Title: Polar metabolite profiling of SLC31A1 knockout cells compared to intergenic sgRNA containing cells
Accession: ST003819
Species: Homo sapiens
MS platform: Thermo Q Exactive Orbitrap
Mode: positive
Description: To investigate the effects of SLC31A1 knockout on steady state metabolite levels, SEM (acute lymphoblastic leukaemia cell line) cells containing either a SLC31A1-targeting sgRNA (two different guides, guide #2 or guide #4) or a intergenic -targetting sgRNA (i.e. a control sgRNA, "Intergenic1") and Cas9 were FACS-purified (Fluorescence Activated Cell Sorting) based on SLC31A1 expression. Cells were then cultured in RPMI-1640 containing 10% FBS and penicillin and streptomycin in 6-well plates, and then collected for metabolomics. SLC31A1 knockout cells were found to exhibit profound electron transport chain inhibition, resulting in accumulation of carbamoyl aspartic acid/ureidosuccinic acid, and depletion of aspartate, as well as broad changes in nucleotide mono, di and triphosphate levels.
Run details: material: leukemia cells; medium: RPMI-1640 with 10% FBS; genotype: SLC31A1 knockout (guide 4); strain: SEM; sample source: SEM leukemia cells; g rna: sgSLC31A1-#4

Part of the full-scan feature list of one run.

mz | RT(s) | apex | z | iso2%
117.066 | 97 | 4.6e5 | - | -
712.525 | 97 | 3.1e5 | - | -
388.341 | 97 | 3.0e5 | - | -
420.332 | 97 | 2.8e5 | - | -
482.404 | 97 | 2.8e5 | - | -
743.541 | 97 | 2.3e5 | - | -
397.346 | 97 | 2.2e5 | - | -
716.556 | 98 | 1.1e6 | 1 | -
793.554 | 98 | 9.8e5 | - | -
791.622 | 98 | 9.7e5 | - | -
720.550 | 98 | 9.5e5 | - | -
338.341 | 98 | 8.0e5 | - | -
87.734 | 98 | 7.8e5 | - | -
369.351 | 98 | 7.6e5 | - | -
863.627 | 98 | 7.3e5 | 1 | -
878.568 | 98 | 4.6e5 | - | -
717.526 | 98 | 4.2e5 | - | -
226.180 | 98 | 4.1e5 | - | -
280.162 | 98 | 3.6e5 | - | -
380.331 | 98 | 3.5e5 | - | -
92.731 | 98 | 2.5e5 | - | -
81.617 | 98 | 2.3e5 | - | -
792.587 | 99 | 2.0e6 | - | -
820.619 | 99 | 1.7e6 | 1 | -
798.597 | 99 | 9.6e5 | 1 | -
721.591 | 99 | 7.5e5 | - | -
664.526 | 99 | 5.9e5 | - | -
819.607 | 99 | 5.4e5 | - | -
799.637 | 99 | 4.5e5 | - | -
388.211 | 99 | 4.5e5 | - | -
824.649 | 99 | 4.0e5 | - | -
743.576 | 99 | 3.0e5 | - | -
90.290 | 99 | 2.7e5 | - | -
810.677 | 99 | 2.7e5 | - | -
818.567 | 99 | 2.4e5 | - | -
79.840 | 99 | 2.3e5 | - | -
718.536 | 101 | 1.8e6 | - | -
753.559 | 101 | 1.3e6 | 1 | -
676.452 | 101 | 1.3e6 | 1 | -
775.637 | 101 | 1.2e6 | 1 | -
840.642 | 101 | 9.6e5 | - | -
692.556 | 101 | 9.1e5 | 1 | -
678.468 | 101 | 8.1e5 | - | -
779.575 | 101 | 7.3e5 | - | -
690.540 | 101 | 7.3e5 | - | -
90.066 | 101 | 7.2e5 | - | -
87.398 | 101 | 6.6e5 | - | -
740.520 | 101 | 5.4e5 | - | -
749.583 | 101 | 4.9e5 | - | -
574.349 | 101 | 4.8e5 | - | -
702.538 | 101 | 4.6e5 | - | -
822.594 | 101 | 4.5e5 | - | -
648.422 | 101 | 3.9e5 | - | -
313.321 | 101 | 3.9e5 | - | -
417.336 | 101 | 3.6e5 | - | -
468.389 | 101 | 3.6e5 | - | -
211.180 | 101 | 3.4e5 | - | -
779.539 | 101 | 3.3e5 | - | -
82.955 | 101 | 2.7e5 | - | -
149.051 | 102 | 1.6e6 | - | -
87.623 | 102 | 1.6e6 | - | -
800.613 | 102 | 1.4e6 | - | -
650.438 | 102 | 1.2e6 | - | -
125.000 | 102 | 1.2e6 | - | -
822.633 | 102 | 9.4e5 | - | -
78.174 | 102 | 8.2e5 | - | -
811.665 | 102 | 5.5e5 | - | -
84.618 | 102 | 4.5e5 | - | -
692.522 | 102 | 4.2e5 | - | -
755.539 | 102 | 4.2e5 | - | -
140.011 | 102 | 3.9e5 | - | -
636.421 | 102 | 3.8e5 | - | -
82.951 | 102 | 3.6e5 | - | -
728.556 | 102 | 3.3e5 | - | -
76.030 | 102 | 3.1e5 | - | -
106.037 | 103 | 1.8e6 | - | -
862.624 | 103 | 1.4e6 | - | -
550.350 | 103 | 1.4e6 | - | -
163.081 | 103 | 7.5e5 | - | -
235.169 | 103 | 7.3e5 | - | -
167.092 | 103 | 5.6e5 | - | -
318.130 | 103 | 5.4e5 | - | -
279.231 | 103 | 4.9e5 | - | -
532.303 | 103 | 4.8e5 | - | -
87.175 | 103 | 4.6e5 | - | -
78.173 | 103 | 3.4e5 | - | -
184.070 | 103 | 3.4e5 | - | -
89.840 | 103 | 3.3e5 | - | -
775.601 | 104 | 1.9e6 | - | -
103.086 | 104 | 1.2e6 | - | -
101.071 | 104 | 1.0e6 | - | -
466.175 | 104 | 9.6e5 | - | -
425.010 | 104 | 9.5e5 | - | -
725.529 | 104 | 9.1e5 | - | -
730.571 | 104 | 8.2e5 | 1 | -
508.303 | 104 | 8.0e5 | - | -
287.236 | 104 | 7.6e5 | - | -
438.971 | 104 | 7.0e5 | - | -
97.076 | 104 | 6.7e5 | - | -
706.585 | 104 | 5.7e5 | - | -
